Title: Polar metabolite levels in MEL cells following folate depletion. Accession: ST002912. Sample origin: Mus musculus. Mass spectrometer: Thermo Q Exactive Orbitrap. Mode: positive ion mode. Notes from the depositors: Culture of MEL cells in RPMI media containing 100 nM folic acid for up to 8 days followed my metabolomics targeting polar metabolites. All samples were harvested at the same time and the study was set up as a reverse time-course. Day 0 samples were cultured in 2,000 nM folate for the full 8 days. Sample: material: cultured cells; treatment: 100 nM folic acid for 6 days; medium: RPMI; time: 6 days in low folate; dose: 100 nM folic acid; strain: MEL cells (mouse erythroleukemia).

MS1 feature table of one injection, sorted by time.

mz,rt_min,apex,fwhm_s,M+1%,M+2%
303.173,2.04,8.4e4,4,-,-
181.170,2.05,5.7e5,14,-,-
242.175,2.05,4.9e5,12,-,-
237.169,2.05,3.1e5,9,-,-
198.185,2.05,2.7e5,10,-,-
240.143,2.05,2.2e5,6,-,-
390.285,2.05,1.8e5,9,-,-
787.664,2.05,1.6e5,35,-,-
371.228,2.05,1.6e5,10,-,-
275.149,2.05,1.4e5,7,-,-
433.314,2.05,1.2e5,9,-,-
256.190,2.05,1.1e5,4,-,-
306.227,2.05,1.1e5,4,-,-
290.232,2.05,8.2e4,4,-,-
263.112,2.06,1.7e5,7,-,-
285.180,2.08,6.2e5,10,13,-
171.149,2.08,5.6e5,420,-,-
302.288,2.08,5.5e5,10,-,-
450.321,2.08,4.3e5,11,26,-
240.123,2.08,4.0e5,12,-,-
317.279,2.08,2.9e5,13,36,-
280.139,2.08,2.6e5,7,-,-
243.206,2.08,2.5e5,12,-,-
495.379,2.08,2.3e5,9,-,-
116.107,2.08,2.2e5,85,-,-
217.191,2.08,2.0e5,203,-,-
512.334,2.08,2.0e5,13,17,-
266.172,2.08,1.9e5,6,-,-
208.170,2.08,1.9e5,12,-,-
301.292,2.08,1.7e5,19,-,-
155.107,2.08,1.5e5,9,-,-
416.285,2.08,1.5e5,6,-,-
675.542,2.08,1.5e5,15,-,-
779.539,2.08,1.4e5,10,-,-
268.175,2.08,1.4e5,6,-,-
414.300,2.08,1.4e5,10,-,-
254.160,2.08,1.3e5,7,-,-
448.363,2.08,1.3e5,174,-,-
240.232,2.08,1.2e5,7,-,-
302.243,2.08,1.0e5,4,-,-
282.227,2.08,9.7e4,6,-,-
284.205,2.08,8.1e4,3,-,-
298.274,2.08,1.9e5,20,-,-
294.191,2.08,1.6e5,10,-,-
279.170,2.08,1.1e5,9,-,-
432.310,2.10,2.8e5,12,-,-
258.116,2.10,1.8e5,13,-,-
440.277,2.10,1.4e5,10,-,-
467.347,2.10,1.1e5,10,-,-
282.191,2.10,1.0e5,6,-,-
304.212,2.10,9.3e4,17,-,-
534.295,2.10,8.9e4,4,-,-
330.191,2.10,7.9e4,7,-,-
305.243,2.10,7.9e4,4,-,-
305.153,2.10,7.5e4,4,-,-
350.210,2.11,1.1e5,6,-,-
314.196,2.11,1.1e5,9,-,-
472.302,2.11,5.2e4,10,-,-
238.201,2.13,5.2e5,9,-,-
85.076,2.13,4.4e5,6,-,-
316.284,2.13,2.2e5,20,-,-
372.259,2.13,2.2e5,7,-,-
327.201,2.13,1.8e5,7,-,-
310.186,2.13,1.5e5,7,-,-
125.071,2.13,1.3e5,9,-,-
292.175,2.13,9.5e4,6,-,-
350.180,2.13,9.1e4,9,-,-
336.201,2.13,7.6e4,4,-,-
453.343,2.13,7.3e4,7,-,-
353.047,2.13,6.7e4,6,-,-
311.269,2.13,6.6e4,4,-,-
164.074,2.15,5.7e5,7,-,-
245.186,2.15,3.7e5,7,-,-
266.222,2.15,3.7e5,10,-,-
526.258,2.15,2.8e5,7,-,-
190.090,2.15,2.1e5,6,-,-
276.180,2.15,1.6e5,7,-,-
302.305,2.15,1.6e5,32,-,-
528.274,2.15,1.3e5,7,-,-
269.222,2.15,1.2e5,9,-,-
282.217,2.15,1.2e5,6,-,-
322.185,2.15,9.8e4,6,-,-
284.178,2.15,8.9e4,4,-,-
260.131,2.15,8.8e4,4,-,-
321.147,2.15,8.3e4,4,-,-
260.149,2.15,8.1e4,4,-,-
230.175,2.18,7.1e5,7,-,-
142.123,2.18,5.0e5,9,-,-
152.128,2.18,2.8e5,6,-,-
380.255,2.18,2.7e5,8,-,-
238.165,2.18,2.0e5,6,-,-
210.133,2.18,1.9e5,6,-,-
315.264,2.18,1.8e5,9,-,-
156.138,2.18,1.7e5,10,-,-
727.545,2.18,1.4e5,10,-,-
822.634,2.18,1.4e5,6,-,-
700.526,2.18,1.4e5,22,-,-
313.175,2.18,1.3e5,9,-,-
186.149,2.18,1.3e5,13,-,-
494.266,2.18,1.2e5,10,-,-
534.312,2.18,1.0e5,6,-,-
455.225,2.18,9.5e4,4,-,-
340.259,2.18,9.3e4,7,-,-
265.097,2.18,9.2e4,4,-,-
273.217,2.18,8.5e4,7,-,-
376.269,2.18,8.4e4,4,-,-
514.258,2.18,8.1e4,4,-,-
307.222,2.18,2.9e5,4,-,-
371.181,2.18,2.3e5,6,41,-
288.156,2.18,1.9e5,4,-,-
358.233,2.18,1.3e5,14,-,-
261.217,2.20,7.1e5,3,-,-
464.285,2.20,6.7e5,3,20,-
219.112,2.20,6.4e5,9,-,-
176.074,2.20,6.3e5,6,-,-
216.159,2.20,6.3e5,4,-,-
245.222,2.20,6.1e5,7,-,-
275.142,2.20,5.1e5,3,-,-
198.149,2.20,5.1e5,6,-,-
172.133,2.20,4.9e5,29,-,-
362.253,2.20,4.9e5,4,-,-
209.138,2.20,4.6e5,7,-,-
450.269,2.20,4.5e5,7,25,-
231.170,2.20,3.4e5,6,-,-
446.259,2.20,3.3e5,4,-,-
262.164,2.20,3.2e5,6,-,-
330.263,2.20,2.6e5,6,9,-
290.196,2.20,2.5e5,6,-,-
334.222,2.20,2.5e5,4,-,-
230.139,2.20,2.1e5,16,-,-
260.185,2.20,2.0e5,8,-,-
490.286,2.20,2.0e5,6,-,-
229.154,2.20,1.8e5,15,-,-
324.201,2.20,1.8e5,6,-,-
296.170,2.20,1.7e5,6,-,-
167.107,2.20,1.7e5,7,-,-
490.258,2.20,1.7e5,3,-,-
303.227,2.20,1.6e5,4,-,-
344.206,2.20,1.6e5,10,-,-
248.185,2.20,1.6e5,9,-,-
246.170,2.20,1.6e5,7,-,-
288.180,2.20,1.6e5,7,-,-
374.170,2.20,1.5e5,6,-,-
320.206,2.20,1.5e5,7,-,-
476.242,2.20,1.4e5,4,-,-
288.126,2.20,1.4e5,4,-,-
419.228,2.20,1.4e5,4,-,-
302.232,2.20,1.3e5,4,-,-
796.581,2.20,1.2e5,7,-,-
314.269,2.20,1.2e5,4,-,-
84.396,2.20,1.2e5,6,-,-
268.211,2.20,1.2e5,6,-,-
778.573,2.20,1.2e5,18,-,-
404.263,2.20,1.0e5,3,-,-
340.196,2.20,1.0e5,4,-,-
314.305,2.20,9.9e4,6,-,-
254.175,2.20,9.9e4,7,-,-
83.067,2.20,9.8e4,7,-,-
292.211,2.20,9.8e4,10,-,-
492.280,2.20,9.4e4,4,-,-
322.222,2.20,9.3e4,4,-,-
368.228,2.20,9.2e4,4,-,-
320.170,2.20,9.0e4,4,-,-
289.212,2.20,9.0e4,3,-,-
316.175,2.20,8.7e4,4,-,-
287.232,2.20,5.6e5,4,-,-
272.258,2.20,3.6e5,17,8,-
402.233,2.20,3.4e5,4,-,-
436.254,2.20,2.4e5,5,14,-
274.164,2.20,1.8e5,6,-,-
348.238,2.20,1.5e5,6,-,-
488.242,2.20,1.1e5,4,-,-
279.076,2.20,9.9e4,4,-,-
293.152,2.20,9.0e4,3,-,-
430.264,2.20,8.9e4,4,-,-
308.206,2.22,5.8e5,6,-,-
128.107,2.22,4.9e5,23,-,-
358.208,2.22,3.1e5,4,-,-
202.086,2.22,2.4e5,7,-,-
749.528,2.22,1.5e5,13,-,-
247.166,2.22,1.5e5,20,-,-
422.238,2.22,1.5e5,3,-,-
78.503,2.22,1.4e5,15,-,-
836.541,2.22,1.4e5,12,-,-
694.564,2.22,1.2e5,6,-,-
743.577,2.22,1.1e5,9,-,-
793.554,2.22,1.1e5,10,-,-
462.190,2.22,1.0e5,7,-,-
116.070,2.22,9.8e4,9,-,-
350.217,2.22,9.2e4,4,-,-
386.238,2.22,9.1e4,4,-,-
472.275,2.22,9.1e4,7,-,-
298.186,2.22,9.0e4,4,-,-
392.228,2.22,8.8e4,4,-,-
290.207,2.22,8.5e4,6,-,-
328.223,2.22,8.3e4,10,-,-
450.227,2.23,1.0e5,7,-,-
799.669,2.25,3.1e5,48,-,-
285.200,2.25,2.8e5,8,-,-
286.274,2.25,2.5e5,9,7,-
